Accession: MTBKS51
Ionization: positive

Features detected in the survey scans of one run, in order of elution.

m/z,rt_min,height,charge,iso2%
423.357,15.91,1.5e2,-,-
421.344,15.91,1.3e2,-,-
363.272,15.91,9.5e1,-,-
470.450,15.91,9.1e1,-,-
474.384,15.91,8.6e1,-,-
674.650,15.91,7.6e1,-,-
667.552,15.91,6.7e1,-,-
668.584,15.91,5.9e1,-,-
284.908,15.91,5.6e1,-,-
675.518,15.91,5.4e1,-,-
698.631,15.91,4.9e1,-,-
635.422,15.91,4.0e1,-,-
565.540,15.91,1.5e2,-,-
568.572,15.91,1.2e2,-,-
396.328,15.91,1.1e2,-,-
544.469,15.91,1.1e2,-,-
490.419,15.91,1.0e2,-,-
746.563,15.91,9.7e1,-,-
391.285,15.91,9.6e1,-,-
657.528,15.91,6.7e1,-,-
541.554,15.91,6.2e1,-,-
704.529,15.91,4.7e1,-,-
432.342,15.91,3.7e1,-,-
507.453,15.92,1.4e2,-,-
615.496,15.92,1.3e2,-,-
616.461,15.92,1.0e2,-,-
631.596,15.92,5.4e1,-,-
744.570,15.92,4.9e1,-,-
387.271,15.92,4.4e1,-,-
545.457,15.93,1.4e2,-,-
659.525,15.93,1.3e2,-,-
549.502,15.93,1.3e2,-,-
634.614,15.93,1.3e2,-,-
498.495,15.93,1.3e2,-,-
567.555,15.93,1.3e2,-,-
512.507,15.93,1.3e2,-,-
357.256,15.93,1.2e2,-,-
642.547,15.93,1.1e2,-,-
622.619,15.93,1.1e2,-,-
488.398,15.93,9.0e1,-,-
533.365,15.93,7.6e1,-,-
434.351,15.93,7.1e1,-,-
513.499,15.93,6.6e1,-,-
658.621,15.93,6.6e1,-,-
149.020,15.93,5.7e1,-,-
291.245,15.93,5.3e1,-,-
245.876,15.93,3.7e1,-,-
556.449,15.94,1.4e2,-,-
485.374,15.94,1.3e2,-,-
575.517,15.94,1.0e2,-,-
483.452,15.94,9.7e1,-,-
605.563,15.94,9.2e1,-,-
575.417,15.94,7.6e1,-,-
595.478,15.94,7.0e1,-,-
539.424,15.94,6.9e1,-,-
383.317,15.94,6.1e1,-,-
412.363,15.94,5.5e1,-,-
704.693,15.94,4.9e1,-,-
707.488,15.94,4.5e1,-,-
428.406,15.94,4.5e1,-,-
532.471,15.95,1.5e2,-,-
533.467,15.95,1.3e2,-,-
670.574,15.95,1.1e2,-,-
464.401,15.95,1.1e2,-,-
630.581,15.95,1.0e2,-,-
555.555,15.95,7.4e1,-,-
542.555,15.95,6.4e1,-,-
339.268,15.95,5.2e1,-,-
702.680,15.95,4.3e1,-,-
709.599,15.95,4.1e1,-,-
626.651,15.95,3.4e1,-,-
531.446,15.96,1.4e2,-,-
452.396,15.96,1.3e2,-,-
579.554,15.96,1.3e2,-,-
648.629,15.96,1.3e2,-,-
467.420,15.96,1.3e2,-,-
515.415,15.96,1.2e2,-,-
443.335,15.96,1.1e2,-,-
624.634,15.96,9.7e1,-,-
616.473,15.96,9.3e1,-,-
455.410,15.96,7.5e1,-,-
541.544,15.96,6.3e1,-,-
697.583,15.96,5.3e1,-,-
413.282,15.96,5.2e1,-,-
413.370,15.96,4.6e1,-,-
756.628,15.96,3.5e1,-,-
487.379,15.97,1.5e2,-,-
473.369,15.97,1.5e2,-,-
516.426,15.97,9.4e1,-,-
502.409,15.97,8.3e1,-,-
484.485,15.97,7.5e1,-,-
716.539,15.97,5.8e1,-,-
658.635,15.97,5.5e1,-,-
730.565,15.97,5.2e1,-,-
387.265,15.97,4.9e1,-,-
661.623,15.97,4.7e1,-,-
405.317,15.97,4.3e1,-,-
1118.400,15.97,4.3e1,-,-
610.169,15.97,3.8e1,-,-
542.434,15.97,1.4e2,-,-
539.521,15.97,1.3e2,-,-
702.529,15.97,1.1e2,-,-
409.344,15.97,1.1e2,-,-
436.367,15.97,1.1e2,-,-
613.503,15.97,1.0e2,-,-
366.312,15.97,9.4e1,-,-
450.389,15.97,9.3e1,-,-
707.500,15.97,6.3e1,-,-
637.639,15.97,5.9e1,-,-
426.377,15.97,5.8e1,-,-
394.338,15.97,5.6e1,-,-
375.261,15.97,5.4e1,-,-
458.459,15.97,3.7e1,-,-
491.422,15.98,1.3e2,-,-
603.533,15.98,1.2e2,-,-
650.647,15.98,1.0e2,-,-
633.585,15.98,8.3e1,-,-
429.309,15.98,7.6e1,-,-
678.678,15.98,5.7e1,-,-
747.551,15.98,5.4e1,-,-
456.344,15.98,4.3e1,-,-
662.635,15.99,1.1e2,-,-
587.504,15.99,1.0e2,-,-
511.399,15.99,7.7e1,-,-
493.435,16.00,1.5e2,-,-
519.451,16.00,1.4e2,-,-
421.343,16.00,1.3e2,-,-
285.295,16.00,1.2e2,-,-
561.502,16.00,1.2e2,-,-
497.466,16.00,1.1e2,-,-
583.492,16.00,9.0e1,-,-
511.392,16.00,8.0e1,-,-
644.600,16.00,7.4e1,-,-
653.535,16.00,5.7e1,-,-
663.470,16.00,5.7e1,-,-
102.090,16.00,4.7e1,-,-
678.257,16.00,4.1e1,-,-
584.616,16.00,3.4e1,-,-
588.532,16.01,1.5e2,-,-
598.498,16.01,1.1e2,-,-
471.358,16.01,9.7e1,-,-
596.487,16.01,7.2e1,-,-
595.491,16.01,6.6e1,-,-
528.534,16.01,6.0e1,-,-
273.159,16.01,5.3e1,-,-
673.523,16.01,4.9e1,-,-
417.300,16.01,4.6e1,-,-
513.512,16.01,4.6e1,-,-
760.557,16.01,4.2e1,-,-
494.456,16.02,1.5e2,-,-
489.398,16.02,1.5e2,-,-
480.432,16.02,1.4e2,-,-
582.583,16.02,1.3e2,-,-
584.484,16.02,1.2e2,-,-
498.493,16.02,1.1e2,-,-
457.345,16.02,9.8e1,-,-
464.409,16.02,9.4e1,-,-
484.479,16.02,7.7e1,-,-
412.372,16.02,6.1e1,-,-
610.184,16.02,3.8e1,-,-
322.290,16.02,3.7e1,-,-
438.376,16.02,1.4e2,-,-
537.498,16.02,1.4e2,-,-
479.413,16.02,1.3e2,-,-
511.483,16.02,1.2e2,-,-
585.487,16.02,1.2e2,-,-
642.553,16.02,1.1e2,-,-
377.283,16.02,9.2e1,-,-
483.371,16.02,8.4e1,-,-
516.437,16.02,8.0e1,-,-
486.387,16.02,7.3e1,-,-
678.663,16.02,7.1e1,-,-
635.619,16.02,6.8e1,-,-
395.333,16.02,5.8e1,-,-
790.580,16.02,5.8e1,-,-
665.521,16.02,5.2e1,-,-
598.615,16.02,4.2e1,-,-
486.489,16.02,3.5e1,-,-
573.469,16.03,1.5e2,-,-
620.596,16.03,1.5e2,-,-
506.452,16.03,1.3e2,-,-
492.440,16.03,1.2e2,-,-
632.599,16.03,1.2e2,-,-
425.366,16.03,1.2e2,-,-
353.285,16.03,8.9e1,-,-
674.643,16.03,8.5e1,-,-
704.537,16.03,6.5e1,-,-
338.333,16.03,6.2e1,-,-
690.667,16.03,6.2e1,1,-
570.589,16.03,4.8e1,-,-
369.308,16.03,4.3e1,-,-
453.400,16.04,1.4e2,-,-
466.406,16.04,1.4e2,-,-
553.542,16.04,1.2e2,-,-
605.573,16.04,8.6e1,-,-
365.280,16.04,8.4e1,-,-
419.324,16.04,8.1e1,-,-
669.558,16.04,6.3e1,-,-
711.588,16.04,5.3e1,-,-
373.243,16.04,4.1e1,-,-
